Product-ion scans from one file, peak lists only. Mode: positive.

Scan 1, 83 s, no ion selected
Peak: 605.600, Intensity: 100

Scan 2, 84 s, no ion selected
Peak: 627.500, Intensity: 100

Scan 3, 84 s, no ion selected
Peak: 605.600, Intensity: 100

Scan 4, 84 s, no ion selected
Peak: 627.500, Intensity: 100

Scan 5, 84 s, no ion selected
Peak: 605.600, Intensity: 100

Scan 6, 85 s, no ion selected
Peak: 627.500, Intensity: 100

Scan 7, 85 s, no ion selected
Peak: 605.600, Intensity: 100

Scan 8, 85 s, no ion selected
Peak: 627.500, Intensity: 100

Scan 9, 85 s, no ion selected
Peak: 605.600, Intensity: 100

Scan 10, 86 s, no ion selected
Peak: 627.500, Intensity: 100

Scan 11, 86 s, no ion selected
Peak: 605.600, Intensity: 100

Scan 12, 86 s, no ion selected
Peak: 627.500, Intensity: 100

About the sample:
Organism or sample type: Mus musculus
Mass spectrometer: Agilent 6460 QQQ
Study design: Mouse liver metabolites were mixed with condensates of the MED1 low-complexity domain and phage lambda RNA. Input, aqueous and condensate phases were compared to quantify phospholipid enrichment using isotope-labelled standards. Subsets varied the timing of metabolite addition and the heat step.
Material: liver metabolite extract with MED1 condensates
Treatment: MED1 low-complexity domain with 150 nM RNA
Metabolite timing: added before incubation
Extract: no heat step
Method: standard dilution 1 in 20
Fraction: condensate
Title: Biomolecular condensates create phospholipid-enriched microenvironments (Part 6)
Repository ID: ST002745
